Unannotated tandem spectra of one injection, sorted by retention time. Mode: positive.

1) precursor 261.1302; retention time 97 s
101.9540 109
143.9979 149
161.9685 104
162.0071 233
163.0086 141
180.0167 106
217.9540 106
219.9780 122
228.9284 117
261.1320 999

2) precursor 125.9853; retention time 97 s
84.9586 999
100.9567 392
102.9683 375
102.9824 464
105.0241 348

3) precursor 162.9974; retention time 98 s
84.9602 616
102.9722 289
120.9771 434
121.9714 352
138.9843 402
139.9819 999
142.9974 314
143.9979 622
152.0863 352
162.9963 390

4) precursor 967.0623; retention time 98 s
345.4025 462
614.0740 601
712.3587 440
789.9650 473
804.8144 537
840.4003 709
844.1566 462
922.0010 999
923.0174 430
962.9418 473

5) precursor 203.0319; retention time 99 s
97.9961 843
144.9919 635
149.9728 749
157.0346 468
160.9797 708
162.0095 999
162.9999 666
184.9480 645
185.1191 635
185.9288 541

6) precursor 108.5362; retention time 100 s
87.0029 999
93.0129 180
93.0570 459
96.0106 720
97.0266 189
99.9822 162
106.0290 270
107.0201 432

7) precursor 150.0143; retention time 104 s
88.0141 394
89.0167 532
111.1041 440
113.9640 330
131.0453 550
131.9276 403
132.0003 532
133.0099 440
146.0282 568
150.0133 999

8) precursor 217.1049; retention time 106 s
97.0971 240
149.0107 176
157.0849 210
158.9217 219
176.9306 279
194.9449 189
195.9423 232
207.0179 201
212.9527 189
217.1039 999

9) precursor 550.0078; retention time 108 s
115.9572 841
133.9687 467
258.9514 414
369.0168 513
437.6933 447
440.7851 375
526.9931 999
528.5083 414
536.9825 414
545.9452 480

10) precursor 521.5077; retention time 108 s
202.9189 397
242.9940 397
409.0171 340
433.9371 347
435.7820 347
436.9615 383
498.4887 999
501.0485 397
507.4897 425
509.5173 347

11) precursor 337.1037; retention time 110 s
171.1331 999
172.1463 473
207.0864 623
232.0922 591
236.0129 419
254.1050 462
270.9244 451
277.1380 430
293.9749 494
315.9454 559

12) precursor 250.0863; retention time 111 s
95.0896 688
159.0018 488
176.0550 455
203.0776 588
204.0761 488
216.9458 999
223.9119 444
232.0740 988
247.0898 455
250.0865 544

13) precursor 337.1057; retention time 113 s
115.1219 439
144.9950 394
152.1042 401
171.1413 424
179.0198 394
223.9065 386
257.9645 401
266.9343 560
285.2298 424
337.1073 999

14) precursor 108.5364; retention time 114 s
87.0026 999
96.0081 487
97.0287 908
97.0992 116
97.9946 355
98.0124 305

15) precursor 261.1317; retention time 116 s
98.9850 206
136.9507 192
143.9767 203
162.0145 217
177.0114 192
188.9481 232
203.0394 240
223.9983 155
235.9703 177
261.1299 999

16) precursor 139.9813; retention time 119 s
80.9438 171
82.0278 199
99.9547 164
105.0204 171
106.0293 199
111.0436 245
115.9702 203
116.9675 224
121.9702 227
139.9834 999

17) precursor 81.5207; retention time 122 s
79.0161 999
79.5175 418

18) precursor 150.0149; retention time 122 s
110.0049 314
128.0159 259
129.0234 412
131.0025 300
131.9303 154
131.9737 482
132.0125 447
132.0627 405
139.0154 433
150.0129 999

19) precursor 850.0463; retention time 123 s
227.9313 121
245.9443 123
431.9394 191
475.7775 121
623.2988 126
676.9703 154
807.9949 999
808.1594 151
808.9928 214
850.0499 417

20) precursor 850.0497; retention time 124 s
319.9337 193
451.9542 187
460.9834 197
651.4202 174
693.9983 250
742.0833 197
754.4176 200
807.9979 999
809.0005 511
850.0537 438

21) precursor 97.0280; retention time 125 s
76.5180 817
77.1035 54
86.0076 752
89.5071 999
94.5321 580

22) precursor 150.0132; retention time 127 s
90.9821 446
105.0304 457
105.0722 744
110.0233 584
119.0021 680
127.0120 606
130.9975 765
132.0049 510
138.0509 648
150.0132 999

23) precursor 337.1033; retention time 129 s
89.0544 259
93.1129 213
164.0402 309
256.8636 309
260.0502 350
269.0233 289
295.0124 249
326.2054 213
331.2194 223
337.1039 999

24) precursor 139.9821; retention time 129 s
93.0438 193
95.9719 186
111.0980 226
117.9721 226
121.0453 189
121.9710 242
126.9606 196
127.0458 256
134.9801 186
139.9831 999

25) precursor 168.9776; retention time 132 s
80.9474 349
100.9509 322
126.9547 395
136.9414 315
139.9838 764
144.9605 610
145.9637 536
146.0236 295
148.0584 543
149.9635 999

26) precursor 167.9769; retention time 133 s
84.9592 301
98.9573 316
105.9781 360
125.0836 213
127.0776 204
136.9460 195
139.9804 375
146.0356 192
149.9648 293
167.9766 999

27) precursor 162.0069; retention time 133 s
97.9669 428
119.9758 325
137.0554 309
138.0324 428
139.9822 999
145.0021 476
147.9834 357
149.9733 420
159.0145 317
160.0617 436

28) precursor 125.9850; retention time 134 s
84.9592 999
98.9671 478
123.0374 576

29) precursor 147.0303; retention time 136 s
118.9415 565
128.0291 999
128.9464 554
130.0068 489
141.9726 554
145.0306 608
147.0332 489

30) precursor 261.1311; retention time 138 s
143.9981 741
162.0041 623
183.0397 623
203.0405 435
203.9880 999
205.0741 588
222.0058 505
232.0739 600
238.0506 564
240.0153 834

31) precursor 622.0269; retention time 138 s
306.8690 224
322.2491 252
332.9398 372
393.9670 340
444.4868 232
467.4612 252
469.3114 252
499.2964 328
604.5105 240
622.0225 999

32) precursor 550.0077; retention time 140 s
247.9306 322
254.9735 344
295.0252 328
360.9373 290
395.4883 328
449.7284 306
500.3271 478
519.0152 290
526.9832 999
527.4977 274

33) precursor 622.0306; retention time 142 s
225.9361 163
232.0918 155
233.9036 127
285.8602 165
309.9482 132
393.9641 178
412.0013 127
504.4714 168
525.1534 127
622.0266 999

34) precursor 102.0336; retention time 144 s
79.0185 497
84.9617 130
88.0227 999
97.0283 350
100.0304 130

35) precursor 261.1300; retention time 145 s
143.9983 306
157.9758 235
165.1677 326
183.0481 275
201.0092 250
221.0416 326
227.9554 296
239.0190 255
256.1536 306
261.1302 999

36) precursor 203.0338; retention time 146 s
117.9764 586
140.0297 422
143.9970 440
161.1526 440
162.0082 999
179.9890 623
180.0130 477
182.0058 495
186.0487 431
197.0096 431

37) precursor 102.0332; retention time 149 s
79.0164 653
84.9597 364
88.0221 999
90.0193 202
91.0086 237
91.0272 283
92.0585 179
97.0293 843
100.0279 283
102.0303 104

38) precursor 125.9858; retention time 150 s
84.0439 679
84.9577 999
106.9932 309
110.1295 618
113.0403 494
115.0232 525

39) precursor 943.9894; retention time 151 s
174.0921 134
386.4766 131
401.9340 147
705.2392 161
748.7086 142
776.4554 142
820.8666 182
840.6997 150
890.0691 134
943.9961 999

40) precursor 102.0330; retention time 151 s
79.0156 713
88.0216 999
97.0270 384

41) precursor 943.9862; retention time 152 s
172.1042 396
382.8038 340
454.8572 312
480.4843 346
611.1807 268
616.9499 402
638.2266 329
710.3598 290
905.5883 290
943.9883 999

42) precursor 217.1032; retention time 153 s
97.9863 193
158.0778 387
166.1088 218
171.1171 230
173.0811 274
176.9553 197
181.1721 266
205.0197 230
212.9491 226
217.1031 999

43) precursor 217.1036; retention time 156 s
115.9764 244
126.9514 210
148.0170 206
148.9740 214
151.9737 223
165.0090 184
184.1091 261
191.0139 206
206.9346 206
217.1043 999

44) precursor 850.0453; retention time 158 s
237.9534 226
248.9183 410
293.2596 290
369.1086 243
561.9814 239
625.7480 248
807.9924 999
808.9931 572
809.0250 393
850.0442 414

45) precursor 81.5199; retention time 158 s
79.0173 999

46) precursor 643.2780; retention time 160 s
187.0749 782
270.1263 999
309.1859 771
342.1738 652
345.8207 825
398.1412 608
493.1976 717
595.3311 652
617.5583 619
643.2787 619

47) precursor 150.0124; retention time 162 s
88.9922 272
89.0578 636
105.9654 238
132.0046 267
139.9822 619
146.0327 210
150.0144 999

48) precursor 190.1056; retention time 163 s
121.9685 214
125.9895 220
139.9812 129
144.0188 164
147.9681 168
149.9671 260
165.9773 192
166.9810 202
167.9765 999
178.9759 141

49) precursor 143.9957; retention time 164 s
84.9586 999
103.0507 223
104.0116 285
121.9058 236
122.0200 112
122.0354 217
125.9852 391
132.9636 459
140.0219 230
143.9987 379

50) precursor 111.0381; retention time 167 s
79.0054 36
82.0202 463
87.0034 536
88.0222 999
96.0046 181
97.0289 550
99.0124 601
100.0118 188
100.0357 362

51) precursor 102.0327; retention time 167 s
79.0172 279
84.9576 88
88.0230 999
88.0661 38
89.0240 105
91.0235 110
94.1224 107
97.0283 219

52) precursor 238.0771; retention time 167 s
133.0900 331
169.0478 391
172.0969 601
177.9747 385
210.8996 405
214.9379 324
214.9670 358
216.9655 351
221.0552 580
238.0773 999

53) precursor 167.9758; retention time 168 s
81.0741 348
84.9585 591
98.9569 282
125.9837 321
143.9929 221
144.9621 204
145.9583 204
145.9967 226
157.0669 274
167.9774 999

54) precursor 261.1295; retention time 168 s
143.9977 331
145.0517 277
183.0339 277
188.9392 262
203.0288 242
218.9676 242
221.0052 228
238.9197 228
239.0334 326
261.1273 999

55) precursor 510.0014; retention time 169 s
182.9909 554
187.1180 564
246.8391 485
268.1166 999
389.0017 643
400.4287 465
407.9230 455
445.4126 554
449.8334 504
507.4761 485

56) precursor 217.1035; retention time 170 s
87.0429 134
95.9812 129
105.0321 140
113.0529 164
158.0550 126
173.0782 131
185.0973 181
191.0107 158
194.0203 129
217.1024 999

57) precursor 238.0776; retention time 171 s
87.0429 248
95.0834 248
101.0604 212
113.1289 252
133.0887 274
151.0311 217
169.0504 305
207.0484 265
214.9524 221
238.0779 999

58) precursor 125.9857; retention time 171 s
84.9594 999
106.0226 461
106.9972 468
125.9829 384

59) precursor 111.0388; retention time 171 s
79.0167 863
87.0058 738
88.0242 659
91.9973 204
98.0294 613
99.0142 999
99.0894 216
100.0555 170
105.0117 601
106.0308 636

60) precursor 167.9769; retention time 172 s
84.9595 785
109.0264 428
138.9842 371
139.9831 392
140.0668 485
149.9679 400
157.9702 421
162.0054 557
163.0150 371
167.9758 999

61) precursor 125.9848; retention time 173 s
81.0670 500
84.9600 540
86.9632 622
102.9681 999
124.0336 683
125.9875 387

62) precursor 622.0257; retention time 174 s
101.0565 306
282.0439 306
287.9545 306
307.1121 306
331.9494 329
353.9680 306
378.3315 353
413.9886 317
463.3554 364
622.0232 999

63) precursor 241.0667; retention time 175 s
83.0824 158
94.0606 209
97.9901 164
162.0036 183
173.0991 164
177.9781 223
181.0424 144
198.9081 195
220.0248 155
241.0661 999

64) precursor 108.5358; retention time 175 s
87.0040 724
88.0203 999
94.0144 712
95.0156 637
97.0260 849
105.0198 774
106.0349 599

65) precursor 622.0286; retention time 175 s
159.0664 321
274.9008 211
311.9529 238
318.8557 224
337.1127 264
393.9830 290
460.5518 264
462.7774 251
540.9931 216
622.0317 999

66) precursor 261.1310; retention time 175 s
144.0023 222
172.0965 264
180.9979 349
181.9943 159
191.0216 164
193.0080 317
200.0706 211
203.0315 185
243.2380 291
261.1306 999

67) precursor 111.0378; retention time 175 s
77.9986 331
79.0167 517
79.8684 130
87.0021 281
88.0223 487
97.0273 462
99.0123 999
100.0078 241
108.1086 296
111.0409 251

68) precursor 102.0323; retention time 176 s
79.0165 403
80.0197 88
84.9578 146
88.0222 999
90.9516 46
91.0256 81
96.9010 39
97.0282 302
100.0299 298

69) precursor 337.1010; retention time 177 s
159.0667 389
179.0030 435
191.0275 409
204.9969 337
218.9177 344
241.0882 357
270.1357 428
275.9076 337
304.9491 383
337.1030 999

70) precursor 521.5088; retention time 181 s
159.0694 404
273.0028 571
395.4807 539
397.0469 436
400.9229 444
449.7415 507
454.9256 491
498.4910 999
498.9630 516
509.4900 428

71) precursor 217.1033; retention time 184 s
130.9655 310
155.1097 283
177.0321 353
177.9406 406
186.9279 310
193.0084 256
201.1185 267
212.9550 337
214.8858 262
217.1031 999

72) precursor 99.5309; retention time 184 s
79.0216 215
88.0245 333
91.0295 259
97.0285 999
98.0081 355

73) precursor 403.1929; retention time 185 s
169.1904 107
179.0059 162
185.1128 999
186.1202 174
187.1235 150
225.0645 115
233.0774 109
325.0137 107
343.2780 146
395.2267 121

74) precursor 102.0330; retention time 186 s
81.0564 51
84.9602 247
88.0230 999

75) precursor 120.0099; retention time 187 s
79.0181 777
88.0254 747
96.9971 555
97.0265 464
109.0412 434
114.9745 434
120.0116 999

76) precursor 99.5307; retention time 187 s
78.9951 370
86.8671 150
87.0043 649
87.9321 549
88.0236 759
96.0069 539
97.0276 999
97.9924 619

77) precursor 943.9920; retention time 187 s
241.0701 175
420.8301 196
437.8555 246
519.7600 229
626.6830 216
653.2783 191
700.4761 225
806.9384 183
834.3325 187
943.9918 999

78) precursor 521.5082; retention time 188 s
216.8316 644
331.2299 719
395.4879 644
421.8503 580
438.1218 612
443.8374 763
490.5302 698
498.4922 999
507.9926 666
516.4971 892

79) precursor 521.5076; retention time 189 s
232.0831 577
280.0616 733
406.1031 555
422.1362 611
430.9107 633
437.8597 533
451.4849 555
489.1222 744
498.9945 577
507.4902 999

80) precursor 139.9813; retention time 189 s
82.0259 174
98.9512 203
108.0077 217
115.9701 193
116.0107 226
116.9680 212
118.9219 160
125.9678 179
134.0323 184
139.9847 999

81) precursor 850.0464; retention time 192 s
299.9256 261
361.4289 248
431.9527 304
488.7437 321
655.9720 343
705.0715 256
743.9791 269
808.0017 999
809.0073 304
850.0383 556

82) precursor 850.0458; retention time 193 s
402.9481 219
451.9539 231
554.8634 219
628.0027 272
675.9653 272
676.9641 235
800.3104 252
808.0030 999
809.0146 297
850.0455 731

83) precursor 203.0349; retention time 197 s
130.0846 449
141.0669 530
144.9968 591
160.9257 510
160.9938 642
162.0073 999
170.0531 591
178.9972 703
180.0159 897
181.0123 520

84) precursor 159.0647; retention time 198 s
129.0233 638
141.9589 999
144.9734 390

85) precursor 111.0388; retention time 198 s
87.0034 683
88.0011 307
88.0224 999
96.0127 335
97.0068 302
97.0295 799
97.9884 125
99.0128 808
101.0147 283
106.0373 288

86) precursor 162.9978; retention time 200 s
80.9440 302
98.9530 357
109.0161 329
121.9704 395
123.9650 346
138.9890 406
139.9817 999
152.0741 285
158.0103 318
162.9984 746

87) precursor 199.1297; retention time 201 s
103.8679 341
156.1340 299
157.0172 257
158.9664 317
159.9767 287
176.9767 341
181.0062 293
183.1489 443
184.0468 371
199.1292 999

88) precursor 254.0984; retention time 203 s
95.0916 547
98.9770 467
105.0325 481
161.1298 401
172.0966 729
176.0339 627
198.0216 394
205.9264 460
239.1501 445
254.0997 999

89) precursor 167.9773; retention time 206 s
101.0308 422
109.1056 415
125.9857 487
126.0102 584
130.9680 383
139.9824 415
141.9749 331
143.9952 999
149.9707 350
167.9754 629

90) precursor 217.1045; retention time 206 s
111.0413 448
144.8127 330
172.0915 397
185.1033 309
190.0042 301
193.1302 353
193.9489 404
195.0525 360
212.0048 529
217.1058 999

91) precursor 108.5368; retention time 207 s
81.0332 484
87.0043 999
98.1185 51
98.9988 196

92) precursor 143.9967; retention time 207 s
84.0424 326
84.9599 999
103.0411 526
104.0088 373
109.0268 346
116.9657 313
121.9635 326
125.9924 440
126.9785 320
143.9974 553

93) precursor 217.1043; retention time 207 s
116.0001 115
141.9702 196
145.0426 246
158.0857 236
166.9379 199
174.9620 152
192.9978 118
194.9444 300
199.9590 149
217.1019 999

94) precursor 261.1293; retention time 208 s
139.1089 266
143.9981 361
186.1123 602
186.1327 698
196.9844 311
203.0394 276
207.0836 226
211.0564 311
220.0582 231
261.1305 999

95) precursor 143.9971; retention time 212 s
84.9598 386
97.9890 462
98.9577 348
98.9775 371
102.9710 386
104.0086 363
122.0146 333
125.9853 689
132.0106 431
143.9980 999

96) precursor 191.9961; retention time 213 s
107.9608 453
121.9685 320
126.9478 346
131.0919 346
149.9503 433
150.9666 493
167.9461 300
167.9773 886
168.9776 999
175.1286 306

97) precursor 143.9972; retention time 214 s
84.0481 636
84.9580 999
104.0145 464
116.0005 515
121.9596 192
122.0178 363
122.9739 646
125.9898 484
126.9655 515
143.9994 939

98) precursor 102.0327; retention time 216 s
79.0181 308
80.0130 140
81.9956 147
84.9564 101
88.0226 999
88.9271 70
91.0263 152
97.0289 571

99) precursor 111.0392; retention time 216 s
79.0201 367
87.0022 474
88.0211 740
97.0279 999
98.0183 683
99.0148 978
100.0165 367
105.9538 172
106.0316 345

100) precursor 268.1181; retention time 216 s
166.1071 328
180.9484 320
186.1143 359
196.9348 305
204.9553 427
215.9929 458
223.9929 282
247.0062 458
250.9023 366
268.1179 999

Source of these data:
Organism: Pan troglodytes
Mass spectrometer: maXis
Preparation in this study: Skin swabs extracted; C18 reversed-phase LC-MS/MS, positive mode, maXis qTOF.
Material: skin swab
Method: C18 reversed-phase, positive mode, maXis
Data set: Skin of the Hadza - C18-LC-MS/MS Positive Polarity
Tags: food, honey, plants, environment
